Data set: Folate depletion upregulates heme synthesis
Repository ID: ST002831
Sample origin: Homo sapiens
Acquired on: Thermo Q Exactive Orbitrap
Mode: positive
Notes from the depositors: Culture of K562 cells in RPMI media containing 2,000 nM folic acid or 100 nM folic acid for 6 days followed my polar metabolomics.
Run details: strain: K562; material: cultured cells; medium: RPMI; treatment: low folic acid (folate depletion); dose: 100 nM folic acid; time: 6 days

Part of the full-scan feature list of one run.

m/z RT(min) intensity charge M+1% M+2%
396.051 8.02 1.4e5 - - -
257.113 8.02 1.0e5 - - -
199.024 8.06 1.3e6 1 10 -
231.050 8.06 6.0e5 - - -
194.049 8.06 5.8e5 - - -
234.061 8.06 5.7e5 - - -
123.041 8.06 3.2e5 - - -
218.114 8.06 2.8e5 - - -
240.050 8.06 2.3e5 - - -
232.045 8.06 2.0e5 - - -
141.066 8.06 2.0e5 - - -
276.108 8.06 1.9e5 - - -
364.116 8.06 1.7e5 - - -
200.165 8.06 1.7e5 - - -
185.008 8.06 1.6e5 - - -
234.185 8.06 1.2e5 - - -
119.086 8.09 1.4e5 - - -
335.080 8.09 1.2e5 - - -
137.104 8.09 1.2e5 - - -
166.998 8.09 1.1e5 - - -
232.082 8.13 1.2e6 - - -
279.119 8.13 1.2e6 1 10 -
171.064 8.13 6.8e5 - - -
174.063 8.13 6.8e5 - - -
74.024 8.13 4.9e5 - - -
376.086 8.13 4.2e5 - - -
75.026 8.13 3.1e5 - - -
123.055 8.13 2.8e5 - - -
352.087 8.13 2.5e5 - - -
158.093 8.13 2.3e5 - - -
224.113 8.13 2.2e5 - - -
77.027 8.13 2.1e5 - - -
397.146 8.13 1.9e5 - - -
148.043 8.13 1.6e5 - - -
228.098 8.13 1.4e5 - - -
200.041 8.13 1.3e5 - - -
213.016 8.17 7.3e5 - - -
248.077 8.17 6.4e5 - - -
204.087 8.17 6.2e5 - - -
271.056 8.17 4.5e5 - - -
301.067 8.17 4.1e5 - - -
121.040 8.17 3.8e5 - - -
365.098 8.17 2.2e5 - - -
186.076 8.17 2.2e5 - - -
149.035 8.17 1.9e5 - - -
109.040 8.17 1.7e5 - - -
409.088 8.17 1.5e5 - - -
386.071 8.17 1.5e5 - - -
390.044 8.17 1.1e5 - - -
758.569 8.17 1.0e5 - - -
344.090 8.20 5.7e5 - - -
299.040 8.20 5.0e5 - - -
227.103 8.20 4.9e5 - - -
304.103 8.20 4.5e5 - - -
88.039 8.20 4.1e5 - - -
164.995 8.20 4.0e5 - - -
247.129 8.20 3.7e5 - - -
255.098 8.20 3.3e5 - - -
328.066 8.20 3.3e5 - - -
139.050 8.20 2.3e5 - - -
950.823 8.20 2.0e5 3 87 -
326.051 8.20 1.9e5 - - -
153.018 8.20 1.9e5 - - -
322.113 8.20 1.8e5 - - -
197.008 8.20 1.7e5 - - -
787.604 8.20 1.5e5 - - -
762.591 8.20 1.5e5 - - -
788.615 8.20 1.5e5 - - -
331.114 8.20 1.2e5 - - -
188.092 8.20 1.2e5 - - -
333.129 8.20 1.1e5 - - -
234.998 8.20 1.0e5 - - -
160.061 8.24 1.3e6 - - -
168.077 8.24 1.1e6 - - -
354.103 8.24 9.7e5 - - -
299.087 8.24 8.3e5 - - -
269.039 8.24 7.5e5 - - -
247.045 8.24 6.5e5 - - -
344.061 8.24 6.4e5 - - -
329.061 8.24 6.1e5 - - -
269.027 8.24 6.0e5 - - -
360.056 8.24 5.0e5 - - -
150.076 8.24 4.7e5 - - -
377.082 8.24 4.0e5 - - -
236.150 8.24 3.8e5 - - -
189.037 8.24 3.8e5 - - -
296.097 8.24 3.7e5 - - -
348.056 8.24 3.6e5 - - -
185.127 8.24 3.3e5 - - -
173.021 8.24 3.0e5 - - -
245.113 8.24 2.8e5 - - -
273.072 8.24 2.8e5 - - -
201.051 8.24 2.6e5 - - -
291.119 8.24 2.4e5 - - -
336.092 8.24 2.3e5 - - -
291.082 8.24 2.1e5 - - -
302.098 8.24 1.8e5 - - -
326.098 8.24 1.8e5 - - -
280.072 8.24 1.8e5 - - -
350.072 8.24 1.8e5 - - -
